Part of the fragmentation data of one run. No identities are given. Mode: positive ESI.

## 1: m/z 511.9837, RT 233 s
strong (>30%): 89.0580 133.0843 166.0900 177.1108
medium (5-30%): 87.0416 124.0808 131.0688 146.0935 155.0986 168.1032 175.0957 188.0990 190.1178 215.1236 221.1380 243.1495 254.1443 265.1603 349.1795 479.2810 481.2635 496.1369

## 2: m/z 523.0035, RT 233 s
strong (>30%): 89.0581 133.0839
medium (5-30%): 102.0639 117.0889 124.0771 146.0932 155.0983 166.0901 167.0788 177.1121 188.1008 202.1195 210.1179 221.1380 265.1673 276.1408 283.1714 301.8405 309.6912 332.1973 518.8062 520.2922

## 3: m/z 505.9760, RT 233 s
strong (>30%): 89.0586 102.0658 124.0794 133.0842 155.0977 177.1104 221.1417
medium (5-30%): 87.0413 102.0482 117.0933 146.0910 168.0177 177.0841 199.0859 199.1247 252.1725 276.1574 317.0029 324.1957 350.1711 457.1850 502.9906

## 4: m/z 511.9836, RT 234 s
strong (>30%): 89.0587 133.0836 155.1001
medium (5-30%): 102.0661 103.0374 144.0785 151.0625 182.0289 192.1295 195.1223 221.1360 243.1512 254.0847 265.1583 267.0064 293.2483 315.1612 345.2166 373.0657 393.2115 427.0876 431.9728

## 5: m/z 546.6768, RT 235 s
strong (>30%): 89.0586 133.0852 177.1112 221.1369
medium (5-30%): 77.0375 80.0545 102.0665 124.0790 155.0948 166.0889 168.1034 178.1218 199.1287 219.1101 239.1517 243.1476 270.8398 276.1552 305.1540 309.1903 485.0911 541.0299

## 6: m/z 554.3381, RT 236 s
strong (>30%): 89.0579 133.0854 166.0859 177.1105 199.1261
medium (5-30%): 80.0558 87.0439 124.0778 137.0585 144.0771 155.0954 210.1166 215.1237 221.1381 287.1767 298.1683 300.8587 541.0057 541.6888 546.6865 548.3214 548.9998

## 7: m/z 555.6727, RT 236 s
strong (>30%): 89.0579 133.0842 155.1006 221.1383
medium (5-30%): 87.0416 134.0897 144.0763 177.1120 178.1166 199.1256 210.1156 215.1228 232.1271 243.1493 271.1732 276.1557 298.1644 342.1875 353.2155 542.6484 548.6609 549.6355

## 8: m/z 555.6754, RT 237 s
strong (>30%): 89.0580 133.0838 177.1118 221.1384
medium (5-30%): 87.0427 111.0741 117.0939 144.0772 146.0922 155.0967 166.0956 168.1079 187.0751 188.1017 232.1324 243.1484 244.1645 265.1623 353.2159 367.1912 437.2411 550.3188

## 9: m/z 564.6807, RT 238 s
strong (>30%): 89.0579 133.0854 177.1139
medium (5-30%): 80.0548 87.0415 111.0709 116.0672 146.0917 155.0987 159.0981 168.1080 178.1201 188.1060 211.1219 220.8164 221.1304 229.1607 232.1287 265.1670 285.8442 341.1744 557.6641

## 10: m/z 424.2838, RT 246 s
strong (>30%): 424.2843
medium (5-30%): 117.0874 175.1333 221.1405 244.8704 406.2796
weak (<5%): 151.1127 155.1050 158.1010 161.1274 172.1107 264.1831 292.2117 307.1859 331.1591 352.8493 363.1244 379.8819 404.0598 407.2513 419.1297 422.2802

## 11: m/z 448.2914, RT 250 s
strong (>30%): 448.2961
medium (5-30%): 115.0487 121.0601 127.1138 133.0824 149.0310 184.0960 216.0460 239.1470 276.0466 278.0753 321.1394 324.1554 327.1242 368.3511 397.2865 404.9991 413.0951 415.2954 416.8714 428.3162 429.3228

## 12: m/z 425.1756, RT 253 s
strong (>30%): 144.0809 147.1143 173.1113 198.1112 269.1721 406.2706 407.2755 425.1753
medium (5-30%): 83.0444 89.0629 163.1101 190.1236 240.1740 242.0803 244.1698 261.1431 268.1578 269.0307 285.9423 327.0058 367.0444 423.1570

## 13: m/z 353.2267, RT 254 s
strong (>30%): 353.2286
medium (5-30%): 107.0826 119.0853 125.0961 143.0846 143.1127 153.0722 167.0283 170.1002 205.1427 212.2038 219.0706 257.0208 269.1047 270.9173 272.8896 272.9549 293.1420 308.9840 315.0130 333.1440 342.9633

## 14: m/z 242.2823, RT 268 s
strong (>30%): 242.2834
medium (5-30%): 84.9582 111.0768 113.0573 134.9990 142.1521 143.1607 154.0494 171.0056 206.9683 207.9145

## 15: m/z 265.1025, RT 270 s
strong (>30%): 265.1017
medium (5-30%): 109.0201 205.0795 217.9875 224.0638 246.1924

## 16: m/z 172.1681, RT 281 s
strong (>30%): 172.1678
medium (5-30%): 90.9012 108.9101 170.0025

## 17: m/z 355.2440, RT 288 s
strong (>30%): 355.2417
medium (5-30%): 247.1443
weak (<5%): 99.0426 124.0858 159.1143 159.9899 195.1723 264.9546 295.1512 337.1785

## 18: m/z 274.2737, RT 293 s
strong (>30%): 274.2708
medium (5-30%): 106.0823 135.0472 203.1369 238.1326 256.2073 256.2593
weak (<5%): 130.0850 234.9503 247.0005 272.1340

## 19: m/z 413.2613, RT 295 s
strong (>30%): 413.2673
medium (5-30%): 80.9455 90.9477 155.0859 187.1024 189.0129 189.0503 235.1698 241.0582 241.1242 269.1073 301.1401 338.9685 339.2617 355.2431 373.1194 395.9907 410.3032 411.3055
weak (<5%): 267.9388 391.1537

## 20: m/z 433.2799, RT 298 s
strong (>30%): 137.0455 433.2810
medium (5-30%): 107.0836 129.0470 133.0992 154.9377 155.0656 210.0745 228.0822 229.1930 252.9824 257.0605 304.0194 325.0690 357.2417 390.2692 404.1107 415.2626 426.1724 430.1389 431.2582 431.7733

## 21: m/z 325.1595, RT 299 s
strong (>30%): 325.1601
medium (5-30%): 123.1165 223.1165 265.1417 289.1779 289.2188 323.1786
weak (<5%): 87.0395 94.0401 95.0503 113.0985 150.1293 151.0988 174.9962 202.1664 244.1590 264.1597 266.1364 281.9071 293.2083 298.0913 303.1609

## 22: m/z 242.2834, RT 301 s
strong (>30%): 242.2796
medium (5-30%): 123.0749 123.1168 127.1143 136.0643 184.9234
weak (<5%): 85.1035 197.0970 223.1678

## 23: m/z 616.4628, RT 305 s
strong (>30%): 117.0910 225.9322 243.9392 248.9101 309.9503 393.9687 475.9924 616.4703
medium (5-30%): 167.9351 175.1332 227.9263 229.9208 246.9176 247.9289 267.9402 269.9338 289.9443 321.1456 477.9856 558.0128 599.4390 613.2730

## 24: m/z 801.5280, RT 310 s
strong (>30%): 411.2503 413.2662
medium (5-30%): 412.2522 414.2664
weak (<5%): 309.2603 355.2637 371.2559 373.2831 391.2822 392.2867 407.2999 408.3087 409.3120 415.2671 799.5055 801.5304

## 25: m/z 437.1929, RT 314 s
strong (>30%): 437.1967
medium (5-30%): 214.1386 319.1558 357.0636
weak (<5%): 83.0498 89.0602 119.0834 121.0901 125.1363 146.0787 205.8543 243.1750 272.9966 344.1419 356.0583 358.2258 359.2571 412.2195 414.1603 420.0530 430.0220 430.1359

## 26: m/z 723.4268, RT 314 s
strong (>30%): 411.2475
medium (5-30%): 335.2115 337.2342 353.2487 412.2504 413.2544 437.1922
weak (<5%): 89.0585 147.1115 150.9727 196.9613 219.1378 229.0805 245.1142 338.2382 345.3143 373.2678 395.1984 569.3193 571.0615 614.3876 715.0715

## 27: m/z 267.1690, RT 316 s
strong (>30%): 98.9824
medium (5-30%): 81.0667 109.0990 131.0785 147.1159 226.2559

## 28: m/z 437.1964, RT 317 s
strong (>30%): 437.1968
medium (5-30%): 83.0853 87.0423 99.9880 150.9839 184.1124 213.1637 231.2156 259.2087 303.1182 358.8175 371.0951 387.1560 387.9777 388.1544 391.1425 392.1805 412.1163 412.6516 426.8356 430.1853
weak (<5%): 428.1819

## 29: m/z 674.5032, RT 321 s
strong (>30%): 657.4852 674.5101
medium (5-30%): 117.0894 175.1315 303.1443 329.1831 337.1706 343.1411 346.1913 357.1409 359.1292 359.1538 371.1625 398.1573 407.3250 410.2679 423.1706 505.2922 581.4044 584.8069 612.0212 643.0104

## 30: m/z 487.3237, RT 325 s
strong (>30%): 487.3251
medium (5-30%): 109.1013 120.0921 125.0934 131.0851 135.1142 175.9923 177.1166 187.1482 201.0282 204.1605 211.1467 215.1694 233.1769 293.2078 319.1953 353.2255 410.4185 413.2656 419.1769 425.3354 427.2567

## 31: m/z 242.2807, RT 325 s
strong (>30%): 242.2817
medium (5-30%): 81.0681 85.0645 123.1109 202.2145

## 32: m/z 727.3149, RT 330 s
strong (>30%): 727.3097
medium (5-30%): 85.0716 109.0954 169.1096 189.1022 193.1004 221.1389 225.1597 226.1736 239.1623 247.1655 286.1906 340.2491 413.2395 413.2617 487.2054 607.2758 608.2917 641.3316 665.3205 667.2869 725.3370

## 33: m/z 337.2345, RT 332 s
strong (>30%): 337.2375
medium (5-30%): 81.0698 115.0508 129.0731 173.0116 197.0189 197.9640 216.0901 335.1595 335.2233
weak (<5%): 116.0576 246.2158

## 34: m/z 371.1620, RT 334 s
strong (>30%): 371.1624
medium (5-30%): 85.0635 95.0819 117.0637 147.0655 147.1116 149.0231 165.0480 167.1403 173.0065 297.2435 313.8798
weak (<5%): 245.0646 338.2560

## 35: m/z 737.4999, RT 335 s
strong (>30%): 737.5065
medium (5-30%): 547.2990 567.7474 657.3069 735.3287
weak (<5%): 114.0556 118.0930 177.0356 179.0418 179.0882 298.3109 397.1822 438.2230 480.2989 517.3155 537.0438 572.2719 585.2154 620.2339 680.3098 713.3245 735.0848

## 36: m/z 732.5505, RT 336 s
strong (>30%): 175.1300 715.5039 732.5540
medium (5-30%): 106.0749 117.0865 133.0813 155.0891 221.1414 255.1930 297.1862 339.2415 357.1469 363.1990 369.1402 386.1783 567.3151 644.9549 677.3210 701.4129 704.7700 716.5287 728.0995

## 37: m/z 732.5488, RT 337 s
strong (>30%): 117.0903 175.1325 732.5524
medium (5-30%): 143.0678 166.0785 187.8206 197.0480 199.1438 217.1554 281.1616 292.2186 313.2076 351.1325 371.1631 383.1517 407.3008 431.2346 602.0853 641.3861 712.9163 715.5333 716.5117

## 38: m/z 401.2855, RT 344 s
strong (>30%): 401.2822
medium (5-30%): 97.0953 102.0529 111.9659 133.9714 149.1356 163.1030 195.0962 213.0534 233.0902 269.1458 271.2094 285.9468 287.2361 291.0947 341.2422 357.0006 365.3002 381.2695 383.2374 399.2362 399.3471

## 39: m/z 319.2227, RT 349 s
strong (>30%): 319.2242
medium (5-30%): 77.0036 81.0679 95.0886 127.1077 187.1205 214.1665 229.1389 241.1746 272.1696 279.3510 301.1736
weak (<5%): 219.1230

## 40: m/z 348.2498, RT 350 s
strong (>30%): 95.0838 151.1461 271.1906
medium (5-30%): 79.0527 83.0826 109.0993 151.1203 209.1853 212.1671 216.0656 257.0784 259.0594 271.1464 272.1889 295.1839 311.2659 346.3096
weak (<5%): 170.1596 333.1477

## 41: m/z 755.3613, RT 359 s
strong (>30%): 695.3242 753.3684
medium (5-30%): 167.1817 199.1299 253.1913 254.1918 313.1188 326.2224 513.2741 541.5952 575.2843 575.3334 605.3784 633.3149 635.3176 675.3552 693.3344 693.3712 696.3369 698.2943 734.4242 751.3948

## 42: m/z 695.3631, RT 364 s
strong (>30%): 635.3448 695.3707
medium (5-30%): 101.0568 129.0668 146.1089 155.0826 173.1301 223.0661 253.1941 256.2154 375.2487 397.2341 456.2780 515.2974 517.2762 575.3223 577.3004 578.3237 636.3446 637.3258 638.3209 693.5545

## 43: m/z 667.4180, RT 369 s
strong (>30%): 89.0574 133.0857 177.1099 451.2284 665.4234 665.7590 667.4109
medium (5-30%): 102.0678 121.0618 155.0961 199.0932 210.1176 221.1341 232.1270 247.2064 291.2308 337.2093 377.2387 407.2075 660.0845 662.0720 664.4410

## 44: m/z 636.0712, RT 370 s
strong (>30%): 89.0584 133.0839 177.1109 221.1373 630.7379 636.0741
medium (5-30%): 85.0996 121.0620 124.0784 127.1456 131.0679 146.0915 166.0898 178.1134 210.1171 247.2082 254.1442 265.1610 291.2332 451.2220 629.4093 630.3872

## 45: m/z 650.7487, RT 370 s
strong (>30%): 89.0583 133.0837 177.1091 247.2023 650.7431
medium (5-30%): 85.0996 87.0417 124.0813 127.1462 166.0927 191.1097 211.1191 221.1369 243.1483 291.2313 407.2006 451.2369 495.2601 496.2555 645.4064 647.0668 649.1021

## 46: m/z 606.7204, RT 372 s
strong (>30%): 89.0584 133.0844 177.1110 221.1366 606.7217
medium (5-30%): 85.0998 87.0439 121.0633 127.1447 155.0974 165.0887 166.0880 175.0958 210.1155 247.2036 265.1612 291.2318 333.2175 601.0423 601.3802 601.7164 602.6974

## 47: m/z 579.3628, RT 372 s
strong (>30%): 85.0992 87.0426 89.0580 133.0845 177.1112 291.2277 577.3731
medium (5-30%): 121.0629 124.0799 127.1465 131.0686 144.0752 165.0897 166.0888 221.1378 247.2048 265.1626 333.2129 407.2014 451.2318 572.0276 577.7018

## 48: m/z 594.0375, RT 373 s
strong (>30%): 89.0583 133.0842 177.1113 221.1381 247.2011 451.2278 592.0460 592.3773
medium (5-30%): 85.1003 121.0632 124.0795 127.1492 144.0742 155.0983 166.0901 254.1399 291.2286 333.2184 407.2030 495.2534 586.7063 588.0135

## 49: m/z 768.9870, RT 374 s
strong (>30%): 133.0847 177.1105 766.5106 767.0106 768.9869
medium (5-30%): 87.0417 89.0587 121.0633 131.0688 165.0904 199.1231 221.1357 243.1499 247.2053 291.2303 757.9947 758.4904 760.4708 760.9779
weak (<5%): 85.0993 102.0663 144.0750

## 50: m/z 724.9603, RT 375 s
strong (>30%): 722.4838 722.9861 724.9592
medium (5-30%): 87.0417 89.0585 121.0621 133.0841 155.0963 175.0970 177.1109 199.1256 221.1357 247.2021 291.2304 713.9658 714.4675 716.4504 716.9537
weak (<5%): 147.0800 265.1625 309.1898 717.4455

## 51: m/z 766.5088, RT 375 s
strong (>30%): 89.0584 133.0848 177.1123 766.5073
medium (5-30%): 85.0995 87.0417 121.0641 124.0795 147.0806 149.0923 199.1244 247.2049 265.1620 291.2293 407.2082 451.2282 495.2516 639.4029 757.9993 758.4942 759.0063
weak (<5%): 248.2084

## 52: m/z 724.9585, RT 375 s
strong (>30%): 722.4820 722.9821 724.9602
medium (5-30%): 89.0587 121.0629 133.0848 177.1115 221.1372 243.1495 247.2043 291.2315 713.9782 714.4740 714.9695 716.4468 716.9404
weak (<5%): 131.0686 155.0994 199.1248 265.1628 451.2315 717.4623

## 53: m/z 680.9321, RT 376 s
strong (>30%): 89.0586 133.0843 678.4572 678.9579 680.9345
medium (5-30%): 85.0989 87.0423 121.0624 124.0788 155.0980 166.0896 177.1108 199.1253 221.1388 244.1198 247.2045 291.2315 407.2032 669.9365 670.4416 672.4183 672.9174

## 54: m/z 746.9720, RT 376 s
strong (>30%): 89.0583 133.0843 744.4943 744.9973 746.9737
medium (5-30%): 85.1002 87.0427 121.0640 144.0745 166.0902 177.1102 221.1368 227.1972 243.1519 247.2047 287.1750 291.2306 408.2156 451.2316 495.2534 735.9828 736.4874

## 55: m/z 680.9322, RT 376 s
strong (>30%): 89.0584 133.0848 678.4589 678.9569 680.9332
medium (5-30%): 85.0991 87.0419 121.0632 165.0902 177.1101 221.1365 247.2025 265.1657 291.2303 669.9420 670.4427 672.4184 672.9215
weak (<5%): 124.0806 166.0873 199.1213 677.4178

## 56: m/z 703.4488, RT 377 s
strong (>30%): 89.0580 133.0850 177.1098 700.4670 700.9725 701.4691 703.4470
medium (5-30%): 87.0431 121.0634 144.0748 165.0900 221.1380 247.2041 291.2312 309.1914 363.1782 451.2312 691.9581 692.4584 692.9611 694.4435 695.4431

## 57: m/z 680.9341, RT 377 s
strong (>30%): 89.0580 133.0838 678.4572 678.9559 680.9311
medium (5-30%): 85.0996 87.0437 117.0899 121.0638 144.0775 166.0890 177.1096 199.1255 221.1371 247.2063 291.2324 451.2350 669.9484 670.4449 670.9487 672.4229 672.9199

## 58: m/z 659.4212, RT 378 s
strong (>30%): 89.0578 133.0847 177.1110 656.4454 656.9413 659.4219
medium (5-30%): 85.1004 87.0425 121.0619 144.0748 163.1086 199.1213 221.1376 232.1302 247.2062 291.2297 647.9316 648.4342 648.9379 650.4092 650.9141 657.4488

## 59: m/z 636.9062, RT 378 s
strong (>30%): 89.0577 133.0843 634.4279 636.9059
medium (5-30%): 85.0984 121.0647 155.0960 165.0885 166.0882 177.1114 243.1484 247.2055 291.2335 331.2385 451.2313 625.9209 626.4168 626.9178 628.3860 628.8937 634.9321 635.3362

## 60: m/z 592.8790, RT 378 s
strong (>30%): 89.0580 133.0844 177.1130 581.8911 590.4043 592.8839
medium (5-30%): 87.0423 102.0684 131.0696 165.0878 221.1385 247.2042 265.1624 291.2277 311.2063 407.2017 451.2278 518.8179 582.3901 584.3617 584.8737 590.9060

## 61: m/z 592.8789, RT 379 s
strong (>30%): 89.0578 133.0841 177.1111 590.4016 592.8793
medium (5-30%): 85.0991 87.0427 117.0908 121.0630 124.0797 155.0959 165.0906 210.1132 221.1368 247.2010 254.1417 291.2270 521.2953 581.8912 584.3638 584.8777 590.9078

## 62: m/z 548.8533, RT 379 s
strong (>30%): 89.0571 121.0621 133.0845 166.0877 177.1104 221.1387 477.2701 537.8595 538.3575 540.3310 548.8550
medium (5-30%): 85.0993 165.0878 168.1077 188.1009 232.1273 243.1467 247.2032 291.2289 474.7924 495.2581 540.8383

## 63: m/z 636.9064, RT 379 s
strong (>30%): 89.0582 133.0833 177.1117 625.9138 634.4351 636.9099
medium (5-30%): 102.0668 121.0631 199.1259 221.1372 247.2035 273.2214 291.2316 292.2292 335.2521 459.2748 577.3338 579.3115 626.4234 626.9146 628.3990 634.9199

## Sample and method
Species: Homo sapiens
MS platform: maXis
Study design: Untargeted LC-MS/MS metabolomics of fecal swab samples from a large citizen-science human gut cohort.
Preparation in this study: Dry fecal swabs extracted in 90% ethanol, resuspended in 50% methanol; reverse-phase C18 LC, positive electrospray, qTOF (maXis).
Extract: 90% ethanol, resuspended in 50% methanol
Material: feces
Clinical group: unhealthy (not otherwise specified)
Dataset: AmericanGut3K dataset
